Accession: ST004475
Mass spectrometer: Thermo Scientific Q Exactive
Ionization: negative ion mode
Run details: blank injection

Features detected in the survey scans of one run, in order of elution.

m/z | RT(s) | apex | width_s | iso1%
430.929 | 337 | 6.2e4 | 4 | -
784.787 | 337 | 5.5e4 | 5 | -
728.878 | 337 | 5.1e4 | 3 | -
453.896 | 337 | 3.8e4 | 4 | -
746.851 | 337 | 3.4e4 | 2 | -
160.968 | 337 | 3.2e4 | 8 | -
159.052 | 337 | 1.5e5 | 2 | -
160.993 | 337 | 1.4e5 | 7 | -
418.974 | 337 | 1.3e5 | 7 | -
332.953 | 337 | 1.0e5 | 9 | -
490.857 | 337 | 9.2e4 | 7 | -
139.976 | 337 | 5.8e4 | 9 | -
346.260 | 337 | 5.7e4 | 5 | -
490.914 | 337 | 4.8e4 | 9 | -
256.947 | 337 | 4.7e4 | 4 | -
670.836 | 337 | 3.7e4 | 7 | -
187.001 | 337 | 3.7e4 | 6 | -
534.904 | 337 | 3.3e4 | 7 | -
768.815 | 337 | 3.1e4 | 5 | -
511.276 | 337 | 2.9e4 | 3 | -
127.051 | 337 | 2.8e4 | 11 | -
392.937 | 338 | 1.1e5 | 9 | -
294.903 | 338 | 8.8e4 | 13 | -
419.228 | 338 | 8.5e4 | 4 | -
421.244 | 338 | 7.6e4 | 5 | 36
460.330 | 338 | 7.2e4 | 9 | -
301.166 | 338 | 5.4e4 | 12 | -
475.255 | 338 | 3.9e4 | 4 | -
507.280 | 338 | 3.9e4 | 7 | -
334.948 | 338 | 3.9e4 | 8 | -
373.187 | 338 | 3.8e4 | 5 | -
289.166 | 338 | 3.3e4 | 9 | -
451.254 | 338 | 3.1e4 | 6 | -
394.878 | 338 | 1.8e4 | 7 | -
180.957 | 338 | 1.1e5 | 6 | -
239.060 | 338 | 7.1e4 | 11 | -
331.176 | 338 | 5.7e4 | 5 | -
449.239 | 338 | 5.7e4 | 4 | -
347.171 | 338 | 5.4e4 | 3 | -
405.213 | 338 | 4.0e4 | 3 | -
435.260 | 338 | 3.7e4 | 7 | -
136.967 | 338 | 3.4e4 | 5 | -
445.244 | 338 | 3.3e4 | 5 | -
221.155 | 338 | 2.9e4 | 10 | -
195.102 | 338 | 2.8e4 | 8 | -
172.098 | 338 | 2.8e4 | 9 | -
125.036 | 338 | 2.8e4 | 10 | -
137.072 | 338 | 2.6e4 | 9 | -
363.202 | 339 | 1.8e5 | 5 | 20
150.002 | 339 | 1.5e5 | 196 | -
305.160 | 339 | 1.2e5 | 9 | -
379.197 | 339 | 1.2e5 | 5 | -
375.202 | 339 | 9.3e4 | 3 | -
158.925 | 339 | 8.1e4 | 5 | -
361.187 | 339 | 8.0e4 | 5 | -
95.050 | 339 | 8.0e4 | 3 | -
333.156 | 339 | 7.7e4 | 5 | -
352.213 | 339 | 7.3e4 | 5 | -
391.197 | 339 | 7.3e4 | 5 | -
437.239 | 339 | 7.1e4 | 3 | -
241.108 | 339 | 7.0e4 | 4 | -
377.218 | 339 | 6.2e4 | 3 | -
157.021 | 339 | 6.0e4 | 2 | -
321.155 | 339 | 5.9e4 | 3 | -
182.955 | 339 | 5.8e4 | 5 | -
321.192 | 339 | 5.4e4 | 5 | -
284.267 | 339 | 5.3e4 | 10 | -
393.213 | 339 | 5.2e4 | 3 | -
235.974 | 339 | 5.2e4 | 41 | -
417.213 | 339 | 5.2e4 | 4 | -
495.281 | 339 | 5.2e4 | 4 | -
431.228 | 339 | 4.8e4 | 3 | -
303.145 | 339 | 4.8e4 | 3 | -
535.312 | 339 | 4.7e4 | 3 | -
319.176 | 339 | 4.7e4 | 6 | -
151.051 | 339 | 4.4e4 | 16 | -
387.202 | 339 | 4.1e4 | 3 | -
319.140 | 339 | 4.1e4 | 4 | -
463.255 | 339 | 4.0e4 | 3 | -
335.171 | 339 | 4.0e4 | 5 | -
389.218 | 339 | 3.9e4 | 4 | -
493.265 | 339 | 3.8e4 | 6 | -
291.145 | 339 | 3.8e4 | 4 | -
142.051 | 339 | 3.6e4 | 9 | -
157.024 | 339 | 3.5e4 | 5 | -
447.259 | 339 | 3.3e4 | 2 | -
185.093 | 339 | 3.2e4 | 9 | -
327.181 | 339 | 3.1e4 | 5 | -
125.061 | 339 | 3.1e4 | 6 | -
259.155 | 339 | 3.0e4 | 5 | -
272.969 | 339 | 3.0e4 | 5 | -
303.181 | 339 | 3.0e4 | 7 | -
287.150 | 339 | 3.0e4 | 4 | -
417.249 | 339 | 2.9e4 | 3 | -
415.234 | 339 | 2.9e4 | 3 | -
401.218 | 339 | 2.9e4 | 5 | -
213.113 | 339 | 2.7e4 | 3 | -
154.051 | 339 | 2.7e4 | 45 | -
230.103 | 339 | 2.7e4 | 7 | -
492.854 | 339 | 2.6e4 | 8 | -
